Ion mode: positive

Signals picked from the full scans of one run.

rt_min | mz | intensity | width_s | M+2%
0.70 | 146.166 | 2.4e2 | 5 | -
0.72 | 110.002 | 7.7e2 | 3 | -
0.72 | 198.940 | 4.7e2 | 4 | -
0.72 | 223.989 | 4.2e2 | 4 | -
0.72 | 182.964 | 3.1e2 | 4 | -
0.72 | 200.973 | 2.9e2 | 4 | -
0.72 | 111.012 | 2.7e2 | 5 | -
0.72 | 112.008 | 2.7e2 | 5 | -
0.72 | 125.987 | 2.3e2 | 5 | -
0.73 | 128.021 | 1.9e2 | 5 | -
0.74 | 131.129 | 2.8e2 | 4 | -
0.76 | 320.867 | 9.4e2 | 2 | -
0.76 | 322.867 | 3.9e2 | 2 | -
0.77 | 488.791 | 3.6e2 | 2 | -
0.77 | 740.675 | 2.0e2 | 2 | -
0.77 | 656.718 | 1.9e2 | 2 | -
0.79 | 542.731 | 2.1e3 | 3 | -
0.79 | 716.618 | 7.2e2 | 2 | -
0.79 | 632.655 | 6.5e2 | 2 | -
0.79 | 718.614 | 5.3e2 | 2 | -
0.79 | 380.768 | 5.2e2 | 2 | -
0.79 | 800.583 | 5.1e2 | 2 | -
0.79 | 634.653 | 4.7e2 | 2 | -
0.79 | 884.545 | 4.5e2 | 2 | -
0.79 | 878.586 | 4.3e2 | 3 | -
0.79 | 886.544 | 3.7e2 | 2 | -
0.79 | 962.542 | 3.6e2 | 3 | -
0.79 | 464.730 | 3.5e2 | 3 | -
0.79 | 1052.475 | 3.5e2 | 2 | -
0.79 | 964.543 | 3.3e2 | 3 | -
0.79 | 1054.468 | 3.3e2 | 2 | -
0.79 | 968.510 | 3.2e2 | 2 | -
0.79 | 1048.506 | 2.9e2 | 3 | 75
0.79 | 1222.397 | 2.5e2 | 2 | -
0.79 | 290.846 | 3.7e3 | 4 | 37
0.79 | 206.880 | 2.0e3 | 3 | -
0.79 | 458.770 | 1.7e3 | 4 | 49
0.79 | 544.731 | 1.3e3 | 3 | -
0.79 | 122.923 | 1.2e3 | 4 | -
0.79 | 208.886 | 7.8e2 | 4 | -
0.79 | 794.625 | 5.1e2 | 3 | -
0.79 | 626.693 | 4.8e2 | 3 | -
0.79 | 796.622 | 3.8e2 | 3 | -
0.79 | 880.582 | 3.7e2 | 3 | -
0.79 | 628.698 | 3.1e2 | 2 | -
0.79 | 374.809 | 3.1e2 | 3 | -
0.79 | 1132.465 | 2.7e2 | 2 | -
0.79 | 124.925 | 2.6e2 | 4 | -
0.79 | 1130.460 | 2.2e2 | 2 | -
0.79 | 294.849 | 2.0e2 | 4 | -
0.81 | 251.031 | 7.5e2 | 2 | -
0.81 | 112.896 | 4.7e2 | 2 | -
0.81 | 418.952 | 2.1e2 | 2 | -
0.82 | 208.973 | 1.1e3 | 2 | -
0.82 | 181.963 | 4.6e2 | 2 | -
0.82 | 224.988 | 2.6e2 | 2 | -
0.83 | 175.116 | 1.3e3 | 2 | -
0.83 | 323.940 | 5.6e2 | 2 | -
0.83 | 296.067 | 5.2e2 | 2 | -
0.83 | 139.916 | 4.1e2 | 2 | -
0.83 | 213.075 | 2.9e2 | 3 | -
0.83 | 309.926 | 2.3e2 | 2 | -
0.85 | 147.077 | 3.4e2 | 4 | -
0.85 | 258.110 | 2.0e2 | 3 | -
0.85 | 104.101 | 6.5e2 | 5 | -
0.86 | 148.060 | 3.9e2 | 3 | -
0.89 | 455.117 | 2.7e2 | 3 | -
0.91 | 302.027 | 2.4e2 | 3 | -
0.92 | 116.062 | 7.3e2 | 3 | -
0.93 | 383.080 | 4.9e2 | 3 | -
0.93 | 723.197 | 4.3e2 | 2 | -
0.94 | 543.132 | 8.0e2 | 3 | -
0.94 | 382.072 | 7.6e2 | 2 | -
0.94 | 263.016 | 5.1e2 | 7 | -
0.94 | 244.093 | 4.5e2 | 2 | -
0.94 | 664.120 | 3.9e2 | 3 | -
0.94 | 344.083 | 2.3e2 | 2 | -
0.94 | 182.032 | 2.2e2 | 3 | -
0.94 | 482.104 | 2.0e2 | 3 | -
0.94 | 177.040 | 1.8e2 | 3 | -
1.01 | 435.955 | 2.4e2 | 9 | -
1.07 | 318.041 | 3.3e2 | 26 | -
1.18 | 309.095 | 1.9e2 | 6 | -
1.30 | 118.087 | 1.8e2 | 3 | -
1.31 | 130.085 | 2.3e2 | 2 | -
1.48 | 308.080 | 2.0e3 | 9 | -
1.48 | 309.096 | 5.3e2 | 8 | -
1.48 | 179.049 | 3.4e2 | 8 | -
1.48 | 310.090 | 2.8e2 | 8 | -
1.48 | 974.218 | 2.7e2 | 6 | 37
1.61 | 318.042 | 3.1e2 | 12 | -
1.63 | 360.042 | 1.8e2 | 8 | -
1.64 | 280.086 | 5.6e2 | 8 | -
1.64 | 639.123 | 2.8e2 | 8 | -
1.65 | 118.031 | 8.6e2 | 10 | 8
1.67 | 332.999 | 2.2e2 | 15 | -
1.68 | 334.006 | 1.9e2 | 22 | -
1.84 | 332.133 | 5.9e2 | 4 | -
1.89 | 307.078 | 3.0e2 | 5 | -
1.89 | 182.082 | 1.8e2 | 3 | -
1.98 | 132.102 | 3.1e2 | 3 | -
2.00 | 121.065 | 2.3e2 | 4 | -
2.07 | 132.103 | 3.0e2 | 4 | -
2.18 | 180.088 | 1.8e2 | 3 | -
2.32 | 538.127 | 6.7e2 | 3 | -
2.41 | 209.044 | 4.3e2 | 3 | -
2.41 | 180.066 | 2.8e2 | 2 | -
2.41 | 227.076 | 2.4e2 | 3 | -
2.43 | 210.074 | 6.0e2 | 2 | -
2.43 | 164.071 | 2.5e2 | 3 | -
2.54 | 432.003 | 2.1e2 | 4 | -
2.55 | 310.076 | 8.2e2 | 3 | 14
2.55 | 328.087 | 4.9e2 | 3 | -
2.55 | 166.036 | 3.6e2 | 3 | 10
2.55 | 118.032 | 3.5e2 | 3 | -
2.55 | 461.965 | 3.0e2 | 4 | 45
2.55 | 522.112 | 2.7e2 | 2 | -
2.55 | 148.025 | 2.6e2 | 4 | -
2.55 | 381.001 | 2.6e2 | 5 | -
2.56 | 240.049 | 3.9e2 | 3 | -
2.58 | 166.084 | 6.2e2 | 2 | -
2.58 | 120.079 | 4.8e2 | 2 | -
2.76 | 125.024 | 2.1e2 | 3 | -
3.23 | 191.035 | 2.4e2 | 3 | -
3.24 | 205.098 | 2.3e2 | 3 | -
3.25 | 188.071 | 4.1e2 | 3 | -
3.35 | 548.038 | 2.0e2 | 3 | -
3.36 | 414.160 | 1.3e3 | 3 | 10
3.36 | 862.231 | 3.8e2 | 2 | -
3.36 | 253.113 | 2.1e2 | 3 | -
3.37 | 207.057 | 9.9e2 | 2 | -
3.37 | 369.111 | 7.5e2 | 3 | -
3.37 | 817.178 | 2.1e2 | 2 | 21
3.37 | 208.064 | 1.8e2 | 3 | -
3.37 | 130.064 | 3.6e2 | 4 | -
3.37 | 502.989 | 2.4e2 | 3 | 31
3.38 | 422.026 | 1.8e2 | 3 | -
3.43 | 207.064 | 3.5e2 | 3 | -
3.50 | 249.088 | 2.2e2 | 3 | -
3.74 | 741.232 | 3.5e3 | 3 | 11
3.74 | 595.168 | 9.1e2 | 3 | 7
3.74 | 433.115 | 6.7e2 | 3 | -
3.74 | 773.222 | 3.7e2 | 3 | 10
3.83 | 664.115 | 3.0e2 | 3 | -
3.83 | 386.123 | 2.7e2 | 4 | -
3.83 | 411.089 | 2.0e2 | 4 | -
3.83 | 827.174 | 1.9e2 | 2 | -
3.83 | 387.132 | 1.8e2 | 5 | -
3.84 | 225.074 | 1.1e3 | 3 | -
3.84 | 208.072 | 3.2e2 | 4 | -
3.84 | 440.042 | 3.0e2 | 4 | -
3.84 | 635.160 | 2.9e2 | 3 | -
3.84 | 665.122 | 2.7e2 | 3 | 25
3.84 | 404.156 | 2.5e2 | 3 | -
3.84 | 441.048 | 2.4e2 | 3 | 12
3.84 | 790.283 | 2.1e2 | 3 | -
3.84 | 795.240 | 1.9e2 | 4 | -
3.84 | 226.083 | 1.9e2 | 3 | -
3.84 | 607.145 | 1.9e2 | 2 | -
3.84 | 224.070 | 1.9e2 | 4 | -
3.88 | 399.122 | 6.6e2 | 3 | 9
3.88 | 237.069 | 5.6e2 | 3 | -
3.89 | 160.077 | 3.5e2 | 3 | -
3.91 | 193.127 | 2.1e2 | 3 | -
3.97 | 207.064 | 5.9e2 | 3 | -
3.97 | 404.156 | 4.1e2 | 3 | -
3.97 | 225.077 | 3.3e2 | 4 | -
3.97 | 440.043 | 1.8e2 | 4 | -
3.98 | 757.227 | 3.3e3 | 2 | 12
4.02 | 207.138 | 3.6e2 | 3 | -
4.16 | 1343.366 | 4.4e2 | 4 | -
4.17 | 172.096 | 4.5e2 | 4 | -
4.26 | 595.168 | 1.3e3 | 3 | 8
4.26 | 433.114 | 2.1e2 | 4 | -
4.34 | 236.183 | 5.5e2 | 3 | -
4.46 | 399.123 | 5.8e2 | 4 | 11
4.46 | 237.069 | 5.3e2 | 4 | -
4.46 | 130.065 | 2.1e2 | 3 | -
4.47 | 160.076 | 4.3e2 | 5 | -
4.56 | 207.140 | 1.9e2 | 3 | -
4.61 | 579.171 | 2.7e3 | 4 | 10
4.61 | 433.111 | 1.5e3 | 4 | -
4.61 | 434.121 | 4.4e2 | 4 | -
4.89 | 698.197 | 5.1e2 | 4 | -
4.89 | 358.114 | 3.6e2 | 4 | -
4.90 | 207.051 | 1.7e3 | 3 | -
4.90 | 1075.176 | 1.0e3 | 4 | 28
4.90 | 340.078 | 8.0e2 | 5 | -
4.90 | 208.073 | 6.0e2 | 5 | -
4.90 | 1415.262 | 5.3e2 | 3 | 42
4.90 | 1045.215 | 5.0e2 | 4 | 22
4.90 | 341.086 | 4.9e2 | 4 | -
4.90 | 207.414 | 4.3e2 | 2 | -
4.90 | 323.077 | 4.0e2 | 4 | -
4.90 | 1074.170 | 3.5e2 | 4 | -
4.90 | 175.039 | 3.4e2 | 4 | -
4.90 | 207.482 | 3.3e2 | 3 | -
4.90 | 325.057 | 2.5e2 | 9 | -
4.90 | 703.152 | 2.4e2 | 4 | -
4.90 | 681.167 | 2.1e2 | 3 | -
4.90 | 517.137 | 1.9e2 | 4 | -
4.90 | 633.112 | 1.8e2 | 4 | 14
4.90 | 647.127 | 1.9e3 | 5 | 10
4.90 | 225.078 | 2.7e2 | 4 | -
4.90 | 679.153 | 2.3e2 | 4 | -
4.91 | 813.161 | 2.5e2 | 4 | -
4.92 | 436.181 | 4.2e2 | 3 | -
4.92 | 239.091 | 2.8e2 | 4 | -
4.93 | 441.137 | 2.2e2 | 4 | -
4.98 | 207.056 | 1.4e3 | 4 | -
4.98 | 735.089 | 7.8e2 | 4 | 28
4.98 | 358.113 | 6.8e2 | 4 | -
4.98 | 705.129 | 3.7e2 | 4 | -
4.98 | 734.084 | 3.6e2 | 5 | -
4.98 | 435.026 | 3.4e2 | 5 | -
4.99 | 436.027 | 1.8e2 | 5 | -
5.00 | 395.007 | 2.7e2 | 6 | -
5.42 | 575.177 | 1.1e3 | 5 | 10
5.74 | 369.118 | 3.1e2 | 6 | -
5.91 | 236.114 | 4.7e2 | 7 | 12
5.91 | 398.168 | 2.5e2 | 7 | 17
5.92 | 451.079 | 2.1e2 | 7 | 16
6.89 | 158.963 | 2.7e2 | 346 | -
8.93 | 387.179 | 1.2e3 | 21 | -
8.93 | 404.209 | 1.8e2 | 10 | -
8.94 | 418.224 | 2.6e2 | 32 | -
14.72 | 256.265 | 2.5e2 | 9 | -
14.95 | 283.285 | 2.6e2 | 12 | -
14.96 | 282.276 | 9.6e2 | 11 | -
15.22 | 111.523 | 1.9e2 | 50 | -
15.30 | 139.990 | 3.0e2 | 61 | -
15.31 | 184.988 | 2.4e2 | 70 | -
15.32 | 111.017 | 9.1e2 | 114 | -
15.32 | 112.017 | 5.1e2 | 57 | -
15.34 | 100.510 | 2.8e2 | 49 | -
15.41 | 482.450 | 1.9e2 | 14 | -
15.51 | 496.474 | 1.9e2 | 13 | -
15.57 | 524.514 | 1.8e2 | 13 | -
15.62 | 548.507 | 1.9e2 | 3 | -
15.69 | 521.481 | 1.8e2 | 35 | -
15.74 | 482.442 | 2.0e2 | 5 | -
15.74 | 524.514 | 1.9e2 | 8 | -
15.75 | 489.409 | 1.9e2 | 7 | -
15.78 | 508.478 | 1.9e2 | 25 | -
15.78 | 576.550 | 1.9e2 | 5 | -
15.80 | 534.499 | 1.9e2 | 41 | -
15.80 | 535.494 | 1.7e2 | 28 | -
15.81 | 600.516 | 2.0e2 | 5 | -
15.81 | 510.496 | 1.9e2 | 40 | -
15.81 | 523.491 | 1.8e2 | 17 | -
15.82 | 614.510 | 2.2e2 | 10 | -
15.82 | 524.508 | 1.9e2 | 3 | -
15.83 | 572.475 | 2.2e2 | 41 | -
15.83 | 482.436 | 2.1e2 | 9 | -
15.83 | 507.465 | 2.0e2 | 43 | -
15.84 | 529.442 | 2.3e2 | 57 | -
15.84 | 496.472 | 1.8e2 | 10 | -
15.84 | 534.491 | 1.8e2 | 33 | -
15.85 | 545.472 | 2.1e2 | 30 | -
15.85 | 395.225 | 2.0e2 | 8 | -
15.86 | 505.448 | 2.2e2 | 29 | -
15.86 | 615.516 | 1.8e2 | 15 | -
15.86 | 468.420 | 1.8e2 | 15 | -
15.86 | 579.529 | 1.7e2 | 4 | -
15.86 | 548.513 | 2.1e2 | 20 | -
15.87 | 522.498 | 2.1e2 | 60 | -
15.87 | 475.403 | 1.9e2 | 100 | -
15.88 | 503.428 | 2.0e2 | 26 | -
15.89 | 552.545 | 2.1e2 | 23 | -
15.90 | 550.529 | 2.2e2 | 56 | -
15.91 | 524.512 | 1.9e2 | 6 | -
15.91 | 549.506 | 1.9e2 | 18 | -
15.91 | 510.488 | 1.9e2 | 5 | -
15.92 | 517.445 | 2.3e2 | 78 | -
15.92 | 547.481 | 2.0e2 | 7 | -
15.92 | 520.479 | 1.9e2 | 105 | -
15.93 | 531.454 | 2.2e2 | 11 | -
15.94 | 564.544 | 2.1e2 | 10 | -
15.95 | 533.475 | 2.1e2 | 29 | -
15.95 | 489.408 | 2.0e2 | 16 | -
15.95 | 535.494 | 1.8e2 | 11 | -
15.95 | 551.526 | 1.8e2 | 7 | -
15.95 | 590.557 | 1.8e2 | 11 | -
15.97 | 454.395 | 1.9e2 | 5 | -
15.97 | 527.436 | 1.8e2 | 30 | -
15.97 | 496.478 | 1.8e2 | 5 | -
15.97 | 532.473 | 1.8e2 | 15 | -
15.97 | 536.514 | 2.1e2 | 23 | -
15.97 | 496.464 | 1.9e2 | 24 | -
15.98 | 521.476 | 2.2e2 | 75 | -
15.98 | 507.459 | 1.9e2 | 5 | -
15.99 | 468.416 | 1.8e2 | 3 | -
16.00 | 515.430 | 1.8e2 | 47 | -
16.01 | 538.527 | 2.0e2 | 69 | -
16.01 | 562.529 | 2.0e2 | 62 | -
16.01 | 526.435 | 1.8e2 | 32 | -
16.02 | 482.440 | 2.1e2 | 5 | -
16.02 | 547.491 | 1.9e2 | 45 | -
16.02 | 284.295 | 6.4e2 | 7 | -
16.02 | 482.431 | 2.4e2 | 29 | -
16.03 | 576.539 | 1.9e2 | 36 | -
16.05 | 548.509 | 1.9e2 | 20 | -
16.06 | 532.459 | 2.2e2 | 4 | -
16.06 | 578.559 | 2.1e2 | 16 | -
16.06 | 564.541 | 2.0e2 | 16 | -
16.06 | 605.541 | 1.8e2 | 12 | -
16.07 | 592.571 | 1.8e2 | 23 | -
16.07 | 577.532 | 1.8e2 | 9 | -
16.08 | 310.303 | 1.7e3 | 6 | -
16.08 | 311.316 | 6.1e2 | 6 | -
16.08 | 573.487 | 2.2e2 | 7 | -
16.08 | 537.505 | 1.8e2 | 6 | -
16.08 | 571.482 | 1.8e2 | 24 | -
16.09 | 614.510 | 2.4e2 | 12 | -
16.09 | 493.448 | 2.2e2 | 47 | -
16.13 | 519.462 | 2.3e2 | 77 | -
16.13 | 523.486 | 2.0e2 | 8 | -
16.13 | 509.477 | 1.9e2 | 45 | -
16.13 | 557.472 | 1.7e2 | 31 | -
16.15 | 445.336 | 1.8e2 | 41 | -
16.16 | 593.536 | 2.0e2 | 8 | -
16.16 | 604.568 | 1.9e2 | 9 | -
16.16 | 591.535 | 1.8e2 | 8 | -
16.17 | 549.504 | 2.0e2 | 7 | -
16.18 | 603.527 | 1.8e2 | 6 | -
16.19 | 552.534 | 1.9e2 | 8 | -
16.19 | 590.548 | 2.1e2 | 17 | -
16.19 | 526.439 | 1.9e2 | 18 | -
16.20 | 563.508 | 1.9e2 | 11 | -
16.20 | 615.519 | 1.8e2 | 27 | -
16.22 | 479.428 | 2.3e2 | 69 | -
16.22 | 607.545 | 1.8e2 | 9 | -
16.22 | 552.541 | 1.7e2 | 17 | -
16.24 | 336.326 | 6.3e2 | 5 | -
16.24 | 522.488 | 1.9e2 | 22 | -
16.24 | 533.468 | 2.0e2 | 5 | -
16.24 | 489.410 | 2.0e2 | 9 | -
16.25 | 572.471 | 2.2e2 | 13 | -
16.25 | 595.537 | 2.1e2 | 6 | -
16.25 | 548.502 | 1.8e2 | 9 | -
16.25 | 599.517 | 1.8e2 | 16 | -
16.26 | 570.473 | 2.3e2 | 16 | -
16.26 | 579.525 | 2.0e2 | 13 | -
16.27 | 581.528 | 2.1e2 | 7 | -
16.27 | 536.507 | 1.9e2 | 18 | -
16.28 | 600.511 | 2.0e2 | 23 | -
16.28 | 580.572 | 1.8e2 | 43 | -
16.29 | 517.448 | 2.3e2 | 8 | -
16.29 | 547.489 | 1.9e2 | 5 | -
16.29 | 614.513 | 2.4e2 | 7 | -
16.29 | 507.462 | 2.1e2 | 51 | -
16.29 | 617.528 | 1.9e2 | 17 | -
16.29 | 545.475 | 1.9e2 | 13 | -
16.29 | 577.516 | 1.8e2 | 3 | -
16.30 | 551.499 | 2.1e2 | 3 | -
16.31 | 628.206 | 1.8e2 | 5 | -
16.33 | 604.559 | 2.0e2 | 10 | -
16.33 | 523.485 | 2.0e2 | 8 | -
16.33 | 533.474 | 2.0e2 | 8 | -
16.34 | 606.577 | 1.8e2 | 8 | -
16.35 | 531.454 | 2.5e2 | 30 | -
16.35 | 580.564 | 1.8e2 | 7 | -
16.35 | 528.423 | 2.6e2 | 68 | -
16.35 | 563.505 | 1.9e2 | 3 | -
16.35 | 601.514 | 1.8e2 | 14 | -
16.36 | 607.297 | 7.9e2 | 4 | -
16.36 | 606.294 | 2.8e2 | 4 | -
16.36 | 566.560 | 1.8e2 | 10 | -
16.37 | 549.497 | 1.9e2 | 9 | -
16.37 | 607.546 | 1.9e2 | 11 | -
16.38 | 608.580 | 1.9e2 | 14 | -
16.40 | 449.382 | 1.8e2 | 7 | -
16.40 | 573.480 | 2.4e2 | 15 | -
16.40 | 535.491 | 2.0e2 | 6 | -
16.41 | 524.495 | 1.9e2 | 4 | -
16.42 | 876.675 | 2.1e2 | 7 | 32
16.42 | 591.529 | 1.9e2 | 3 | -
16.45 | 592.564 | 2.0e2 | 2 | -
16.45 | 454.386 | 2.0e2 | 8 | -
16.46 | 832.646 | 2.7e2 | 7 | 24
16.46 | 547.482 | 1.9e2 | 8 | -
16.46 | 533.472 | 2.1e2 | 11 | -
16.46 | 454.391 | 1.9e2 | 32 | -
16.47 | 535.487 | 2.1e2 | 22 | -
16.47 | 594.561 | 1.9e2 | 3 | -
16.49 | 788.619 | 3.6e2 | 7 | -
16.49 | 578.549 | 2.0e2 | 14 | -
16.49 | 591.516 | 1.9e2 | 5 | -
16.50 | 562.511 | 1.8e2 | 8 | -
16.52 | 744.592 | 4.1e2 | 7 | -
16.53 | 545.471 | 2.1e2 | 41 | -
16.54 | 101.071 | 4.3e2 | 122 | -
16.55 | 482.426 | 2.0e2 | 15 | -
16.55 | 587.502 | 1.8e2 | 23 | -
16.56 | 700.570 | 4.8e2 | 7 | 42
16.56 | 447.335 | 3.5e2 | 3 | -
16.56 | 579.522 | 2.1e2 | 8 | -
16.56 | 604.555 | 1.8e2 | 4 | -
16.56 | 623.567 | 1.7e2 | 5 | -
16.57 | 605.537 | 2.0e2 | 9 | -
